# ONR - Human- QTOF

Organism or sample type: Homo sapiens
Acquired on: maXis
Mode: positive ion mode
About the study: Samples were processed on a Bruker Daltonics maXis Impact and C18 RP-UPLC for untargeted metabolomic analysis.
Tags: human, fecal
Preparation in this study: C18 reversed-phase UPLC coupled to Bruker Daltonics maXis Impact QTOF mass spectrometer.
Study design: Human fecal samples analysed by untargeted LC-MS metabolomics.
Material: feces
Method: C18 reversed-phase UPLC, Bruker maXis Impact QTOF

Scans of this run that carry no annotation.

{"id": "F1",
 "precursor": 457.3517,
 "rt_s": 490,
 "masses": [97.1005,107.0855,119.0844,133.1026,159.1177,189.1658,207.1760,208.1771,215.1472,229.1598,233.1577,399.3102,437.3448,455.3425,457.3517],
 "heights": [0.02,0.02,0.04,0.02,0.02,0.08,0.04,0.02,0.03,0.03,0.07,0.03,0.02,0.07,1.00]}

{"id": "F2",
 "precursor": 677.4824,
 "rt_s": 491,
 "masses": [227.1283,291.1662,493.3607,563.3210,674.3906,674.4393,675.4162,677.4845],
 "heights": [0.04,0.03,0.03,0.02,0.03,0.07,0.24,1.00]}

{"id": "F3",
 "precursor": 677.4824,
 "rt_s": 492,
 "masses": [107.0868,109.1045,175.1458,191.1038,193.1199,213.1106,227.1306,279.1206,291.1938,307.1536,349.1606,373.2276,383.2039,475.3229,619.4281,674.4283,675.4350,677.4837],
 "heights": [0.03,0.02,0.03,0.03,0.03,0.03,0.03,0.02,0.03,0.03,0.03,0.03,0.03,0.03,0.03,0.05,0.16,1.00]}

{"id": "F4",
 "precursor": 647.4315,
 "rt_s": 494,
 "masses": [107.0897,125.0968,149.0638,171.1121,347.2585,493.3403,531.2657,561.2676,644.4351,645.4023,647.4322],
 "heights": [0.03,0.04,0.04,0.04,0.04,0.04,0.05,0.03,0.06,0.23,1.00]}

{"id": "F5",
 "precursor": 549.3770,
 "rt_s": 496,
 "masses": [140.0693,153.0918,193.0830,209.1167,249.1132,298.3491,337.2371,347.1855,367.2945,375.1737,391.2134,431.2511,432.2419,509.2835,510.2831,546.3522,546.4067,547.3628,549.3773],
 "heights": [0.03,0.02,0.02,0.03,0.02,0.03,0.03,0.02,0.02,0.05,0.03,0.04,0.02,0.29,0.08,0.10,0.28,0.54,1.00]}

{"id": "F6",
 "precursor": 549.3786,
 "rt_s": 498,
 "masses": [107.0841,117.0696,125.0964,249.1102,361.2415,375.1769,376.1797,377.1765,379.2277,432.2385,453.2279,487.2986,509.2813,510.2790,546.3507,546.4059,547.3625,549.3783],
 "heights": [0.02,0.02,0.02,0.05,0.03,0.09,0.04,0.03,0.02,0.02,0.03,0.03,0.22,0.05,0.09,0.25,0.44,1.00]}

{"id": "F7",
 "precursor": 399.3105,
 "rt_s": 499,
 "masses": [311.2959,312.2988,399.3096],
 "heights": [0.79,0.18,1.00]}

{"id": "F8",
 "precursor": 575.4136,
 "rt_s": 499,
 "masses": [95.0879,135.0811,161.1312,207.1008,227.1285,233.1136,251.1360,316.1685,317.1744,347.2632,363.2574,364.2578,429.2615,531.2672,532.2648,541.2926,573.3771,575.4136],
 "heights": [0.05,0.09,0.05,0.06,0.08,0.08,0.05,0.06,0.13,0.05,0.06,0.05,0.06,0.26,0.12,0.10,0.38,1.00]}

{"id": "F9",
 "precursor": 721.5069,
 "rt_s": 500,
 "masses": [155.1073,191.1118,374.2785,531.2560,718.4284,719.4376,721.5072],
 "heights": [0.04,0.03,0.04,0.07,0.12,0.32,1.00]}

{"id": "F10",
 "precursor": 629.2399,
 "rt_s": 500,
 "masses": [151.0778,177.0896,179.1095,193.1269,204.0415,227.1268,261.1089,273.1508,317.1721,335.1859,409.1289,410.1285,427.3594,439.3144,443.3563,459.2406,507.2012,508.2057,531.2664,626.3862,627.3926,629.2358],
 "heights": [0.06,0.08,0.06,0.06,0.06,0.06,0.25,0.05,0.13,0.05,0.45,0.07,0.08,0.06,0.07,0.05,0.16,0.09,0.12,0.08,0.16,1.00]}

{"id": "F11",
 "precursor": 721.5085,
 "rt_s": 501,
 "masses": [161.0973,293.1362,531.2573,718.4816,719.3720,719.4404,721.5106],
 "heights": [0.05,0.05,0.08,0.28,0.05,0.60,1.00]}

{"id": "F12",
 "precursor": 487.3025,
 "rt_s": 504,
 "masses": [133.1002,135.1189,151.1122,191.1829,263.0476,264.0469,319.1099,320.1140,333.2016,375.1760,376.1766,431.2408,432.2353,485.1128,485.3057,485.3488],
 "heights": [0.07,0.07,0.06,0.06,0.38,0.09,0.75,0.06,0.05,1.00,0.27,0.14,0.10,0.11,0.08,0.08]}

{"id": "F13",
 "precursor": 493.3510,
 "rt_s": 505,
 "masses": [123.0395,125.0603,133.1069,179.1096,203.1808,211.0946,490.3267,491.3384,493.3494],
 "heights": [0.05,0.05,0.06,0.05,0.06,0.07,0.18,0.71,1.00]}

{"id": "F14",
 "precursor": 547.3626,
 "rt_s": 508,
 "masses": [187.1473,209.0797,401.2285,431.2437,545.3503,545.4038,547.3625],
 "heights": [0.02,0.03,0.03,0.03,0.27,0.57,1.00]}

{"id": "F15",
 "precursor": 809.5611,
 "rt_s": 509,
 "masses": [184.0733,227.1290,805.5520,806.4885,806.5536,807.4792,809.5624],
 "heights": [0.03,0.03,0.03,0.05,0.03,0.08,1.00]}

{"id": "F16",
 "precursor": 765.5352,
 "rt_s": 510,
 "masses": [227.1303,251.1330,427.2585,437.1971,437.2929,647.4243,762.4514,763.3989,763.4858,765.5358],
 "heights": [0.03,0.02,0.02,0.02,0.03,0.02,0.03,0.02,0.07,1.00]}

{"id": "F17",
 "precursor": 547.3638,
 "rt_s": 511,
 "masses": [545.3524,545.4041,547.3619],
 "heights": [0.20,1.00,0.56]}

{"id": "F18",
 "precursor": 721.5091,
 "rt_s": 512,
 "masses": [227.1312,307.2616,317.2076,718.4546,718.4971,719.4697,721.5116],
 "heights": [0.01,0.02,0.01,0.02,0.02,0.07,1.00]}

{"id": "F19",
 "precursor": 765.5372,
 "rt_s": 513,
 "masses": [95.0862,291.1595,762.4401,763.4827,765.5410],
 "heights": [0.04,0.03,0.06,0.14,1.00]}

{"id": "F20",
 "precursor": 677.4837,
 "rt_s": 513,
 "masses": [171.1036,291.1998,307.2673,335.1862,395.2984,463.2896,561.3219,674.3989,674.4413,675.4236,677.4847],
 "heights": [0.01,0.02,0.01,0.01,0.01,0.01,0.01,0.02,0.04,0.06,1.00]}

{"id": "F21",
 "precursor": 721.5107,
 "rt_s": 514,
 "masses": [177.1164,219.0621,227.1332,495.3418,623.3644,718.4415,719.4474,721.5093],
 "heights": [0.03,0.03,0.03,0.02,0.02,0.05,0.11,1.00]}

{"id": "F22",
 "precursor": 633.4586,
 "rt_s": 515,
 "masses": [99.0440,127.1139,149.1364,163.1115,175.0309,251.1290,333.1711,335.2209,469.3297,615.4344,630.4186,631.4223,633.4575],
 "heights": [0.01,0.01,0.01,0.01,0.01,0.01,0.02,0.01,0.01,0.01,0.01,0.10,1.00]}

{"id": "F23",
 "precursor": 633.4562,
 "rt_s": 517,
 "masses": [135.1170,145.1032,333.1654,335.1816,491.3272,630.3764,631.4247,633.4556],
 "heights": [0.02,0.02,0.03,0.02,0.02,0.02,0.15,1.00]}

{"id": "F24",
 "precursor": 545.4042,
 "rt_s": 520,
 "masses": [121.1007,167.0755,249.1144,249.1471,275.1645,543.3602,545.4052],
 "heights": [0.02,0.02,0.02,0.02,0.01,0.05,1.00]}

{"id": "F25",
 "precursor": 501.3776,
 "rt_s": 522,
 "masses": [109.1009,125.0976,128.9535,371.2512,483.3488,498.2924,499.3411,501.3777],
 "heights": [0.03,0.03,0.02,0.02,0.02,0.02,0.03,1.00]}

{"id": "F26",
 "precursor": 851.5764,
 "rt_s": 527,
 "masses": [847.5907,848.5162,849.5215,851.5735],
 "heights": [0.04,0.06,0.17,1.00]}

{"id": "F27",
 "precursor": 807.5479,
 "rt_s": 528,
 "masses": [123.0431,125.0948,804.4879,804.5337,805.4465,805.5113,807.5455],
 "heights": [0.02,0.02,0.04,0.03,0.02,0.08,1.00]}

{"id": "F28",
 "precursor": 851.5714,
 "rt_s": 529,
 "masses": [109.1004,169.1260,601.3142,848.5051,849.5096,849.5497,851.5754],
 "heights": [0.06,0.05,0.10,0.08,0.14,0.19,1.00]}

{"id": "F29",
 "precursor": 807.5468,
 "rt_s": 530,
 "masses": [137.0974,183.1066,804.4910,804.5496,805.4969,805.5635,807.5472],
 "heights": [0.03,0.03,0.04,0.08,0.11,0.11,1.00]}

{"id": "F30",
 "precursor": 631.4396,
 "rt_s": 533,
 "masses": [133.1093,333.1654,628.4079,628.9133,629.4090,631.4405],
 "heights": [0.01,0.01,0.02,0.01,0.05,1.00]}

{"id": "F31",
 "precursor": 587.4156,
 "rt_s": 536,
 "masses": [121.1013,123.0445,303.1667,311.3002,317.1785,359.2171,360.2275,401.2638,531.3248,558.0250,584.3921,584.4526,584.8904,585.2903,585.3420,585.3904,587.4142],
 "heights": [0.01,0.01,0.01,0.02,0.02,0.02,0.01,0.01,0.02,0.02,0.04,0.02,0.02,0.01,0.02,0.04,1.00]}

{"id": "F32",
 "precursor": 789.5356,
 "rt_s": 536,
 "masses": [786.4410,786.4810,787.4651,787.5269,789.5335],
 "heights": [0.02,0.03,0.04,0.04,1.00]}

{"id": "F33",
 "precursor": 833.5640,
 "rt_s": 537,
 "masses": [121.0274,121.1017,197.0785,359.2187,505.2947,830.5283,831.5141,833.5614],
 "heights": [0.03,0.03,0.03,0.03,0.03,0.04,0.12,1.00]}

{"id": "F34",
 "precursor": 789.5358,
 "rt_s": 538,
 "masses": [339.1757,359.2128,786.5159,787.5207,789.5360],
 "heights": [0.02,0.03,0.03,0.08,1.00]}

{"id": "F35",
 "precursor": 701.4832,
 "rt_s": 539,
 "masses": [176.1143,193.0928,227.1295,401.2270,403.2443,419.2303,698.4639,699.3607,699.4501,701.4830],
 "heights": [0.01,0.01,0.01,0.02,0.01,0.01,0.01,0.01,0.05,1.00]}

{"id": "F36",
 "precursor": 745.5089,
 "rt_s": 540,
 "masses": [83.0496,417.2231,742.4865,743.4500,745.5096],
 "heights": [0.02,0.02,0.02,0.03,1.00]}

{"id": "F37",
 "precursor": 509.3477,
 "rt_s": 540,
 "masses": [95.0847,111.0799,123.0423,133.0994,189.1617,203.1797,235.1316,283.2647,449.3400,506.3578,507.3646,509.3471],
 "heights": [0.04,0.04,0.04,0.05,0.04,0.03,0.03,0.04,0.04,0.10,0.19,1.00]}

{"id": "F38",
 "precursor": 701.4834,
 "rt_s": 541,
 "masses": [163.1096,317.1738,403.2202,405.2261,698.4729,699.4522,701.4822],
 "heights": [0.01,0.01,0.01,0.01,0.01,0.03,1.00]}

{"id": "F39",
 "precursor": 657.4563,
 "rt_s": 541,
 "masses": [367.2393,531.3212,655.3795,655.4514,657.4567],
 "heights": [0.01,0.01,0.01,0.04,1.00]}

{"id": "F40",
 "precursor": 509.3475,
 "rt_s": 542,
 "masses": [95.0868,133.0982,189.1634,201.1651,203.1786,213.1667,449.3390,506.3516,507.2796,507.3346,507.3626,509.3474],
 "heights": [0.07,0.06,0.04,0.08,0.05,0.06,0.15,0.07,0.04,0.15,0.23,1.00]}

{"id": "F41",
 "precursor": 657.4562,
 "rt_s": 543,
 "masses": [171.1022,189.1172,415.2466,589.3647,611.9086,654.4382,655.4454,657.4556],
 "heights": [0.02,0.01,0.01,0.01,0.01,0.01,0.02,1.00]}

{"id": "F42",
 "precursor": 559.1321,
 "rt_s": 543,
 "masses": [99.0442,128.9520,233.1191,261.1432,313.2769,357.0854,501.3635,556.4243,557.3418,557.3823,559.1335],
 "heights": [0.05,0.08,0.05,0.08,0.10,0.05,0.05,0.06,0.05,0.17,1.00]}

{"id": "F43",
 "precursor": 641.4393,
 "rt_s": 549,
 "masses": [151.1126,177.0873,191.1073,193.0811,211.0944,227.1305,283.2668,284.2606,311.2991,313.3044,345.2082,425.3412,427.3179,523.3671,545.3479,638.4014,638.4409,638.5248,638.6136,639.4247,639.6183,641.4366],
 "heights": [0.03,0.03,0.03,0.03,0.03,0.03,0.14,0.04,0.11,0.04,0.03,0.03,0.03,0.07,0.09,0.05,0.05,0.04,0.05,0.09,0.04,1.00]}

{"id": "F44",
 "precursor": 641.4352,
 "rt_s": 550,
 "masses": [109.0665,124.1196,140.0728,171.1046,227.1301,283.2640,284.2704,311.2974,312.3015,317.1776,343.1878,523.3676,545.3492,625.4265,638.4052,638.6123,639.3848,639.4470,639.4896,639.6123,641.4356],
 "heights": [0.03,0.03,0.03,0.03,0.03,0.15,0.04,0.12,0.05,0.03,0.03,0.05,0.11,0.03,0.04,0.10,0.05,0.07,0.05,0.03,1.00]}

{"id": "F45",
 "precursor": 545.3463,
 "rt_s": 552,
 "masses": [233.0736,289.1029,487.3804,543.3639,543.4034,545.3495],
 "heights": [0.15,0.24,0.14,0.36,0.36,1.00]}

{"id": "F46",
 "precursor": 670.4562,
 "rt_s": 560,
 "masses": [283.2666,311.2966,312.2970,667.4601,667.6463,668.4801,670.4581],
 "heights": [0.06,0.16,0.08,0.08,0.07,0.04,1.00]}

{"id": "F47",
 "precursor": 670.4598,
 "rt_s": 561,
 "masses": [283.2641,311.2959,312.3019,667.4303,667.5212,667.6339,670.4559],
 "heights": [0.05,0.10,0.04,0.07,0.03,0.04,1.00]}

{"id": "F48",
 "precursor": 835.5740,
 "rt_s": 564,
 "masses": [574.5349,832.5168,833.5757,835.5767],
 "heights": [0.05,0.07,0.15,1.00]}

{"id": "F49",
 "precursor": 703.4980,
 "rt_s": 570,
 "masses": [387.2490,401.2295,699.4752,699.9802,700.4785,701.4220,701.4890,703.5007],
 "heights": [0.08,0.04,0.03,0.12,0.17,0.03,0.15,1.00]}

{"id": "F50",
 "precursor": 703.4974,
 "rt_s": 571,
 "masses": [139.1115,184.0734,184.8849,226.9510,242.8511,387.2514,401.2353,687.4685,699.4862,699.9799,700.4196,700.4802,700.9805,701.4540,701.5083,703.4963],
 "heights": [0.04,0.04,0.04,0.03,0.04,0.09,0.08,0.03,0.07,0.33,0.04,0.29,0.12,0.12,0.16,1.00]}

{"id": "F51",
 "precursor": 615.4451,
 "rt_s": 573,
 "masses": [137.0959,161.0191,273.1503,315.1637,329.2492,330.2529,425.3473,426.3480,540.0125,613.4178,613.4698,615.4421],
 "heights": [0.03,0.03,0.04,0.08,0.04,0.04,0.07,0.08,0.04,0.07,0.06,1.00]}

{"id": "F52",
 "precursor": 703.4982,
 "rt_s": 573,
 "masses": [211.0907,401.2339,505.3687,699.4804,699.9771,700.4801,700.9810,701.4551,701.5043,703.4966],
 "heights": [0.04,0.06,0.05,0.13,1.00,0.52,0.18,0.08,0.18,0.46]}

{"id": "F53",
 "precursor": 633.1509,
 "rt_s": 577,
 "masses": [82.9462,119.0847,175.0711,223.0645,283.2614,286.0076,299.0611,300.0669,301.0602,341.0190,355.0718,356.0736,357.0696,358.0682,361.0282,630.4174,630.4601,631.4362,633.1514],
 "heights": [0.02,0.02,0.02,0.03,0.02,0.02,0.03,0.02,0.02,0.02,0.03,0.03,0.06,0.04,0.04,0.03,0.03,0.06,1.00]}

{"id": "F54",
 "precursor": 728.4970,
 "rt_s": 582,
 "masses": [171.0996,181.0876,291.0819,587.5585,685.4313,686.4713,724.9691,725.4147,725.4756,725.8216,726.1692,726.5038,728.4992],
 "heights": [0.06,0.04,0.04,0.04,0.05,0.04,0.09,0.05,0.14,0.08,0.11,0.06,1.00]}

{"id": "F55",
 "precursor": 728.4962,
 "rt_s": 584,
 "masses": [639.4509,724.9656,725.4628,725.8311,726.1815,726.5020,728.4951],
 "heights": [0.02,0.02,0.05,0.05,0.02,0.04,1.00]}

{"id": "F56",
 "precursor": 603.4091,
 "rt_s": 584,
 "masses": [140.0674,284.8175,601.4727,603.4076],
 "heights": [0.05,0.04,0.17,1.00]}

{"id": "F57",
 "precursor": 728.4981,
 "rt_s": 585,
 "masses": [171.1006,184.8874,242.8511,389.2531,489.3505,587.5494,721.6099,724.9564,725.4808,725.8188,726.4903,728.4984],
 "heights": [0.02,0.03,0.02,0.01,0.02,0.02,0.01,0.02,0.04,0.05,0.02,1.00]}

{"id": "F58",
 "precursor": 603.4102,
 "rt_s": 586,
 "masses": [284.8139,601.4637,603.4084],
 "heights": [0.06,0.20,1.00]}

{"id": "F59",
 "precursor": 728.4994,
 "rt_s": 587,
 "masses": [107.9683,109.1047,181.0838,242.8481,504.6738,725.4955,725.8325,726.1642,726.4916,728.4969],
 "heights": [0.02,0.02,0.01,0.02,0.01,0.05,0.02,0.02,0.02,1.00]}

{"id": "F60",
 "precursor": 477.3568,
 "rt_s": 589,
 "masses": [184.8917,209.0805,362.1971,418.2545,474.3501,475.2419,477.3554],
 "heights": [0.15,0.04,0.12,0.05,0.08,0.05,1.00]}

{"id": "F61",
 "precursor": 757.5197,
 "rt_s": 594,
 "masses": [184.8908,754.5963,757.5187],
 "heights": [0.03,0.02,1.00]}

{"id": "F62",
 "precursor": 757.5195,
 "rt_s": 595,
 "masses": [227.1270,446.7121,546.6284,755.4908,757.5176],
 "heights": [0.02,0.03,0.02,0.02,1.00]}

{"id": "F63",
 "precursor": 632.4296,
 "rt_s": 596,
 "masses": [177.0884,184.8880,284.8117,477.3540,629.4357,632.4305],
 "heights": [0.04,0.03,0.04,0.04,0.07,1.00]}
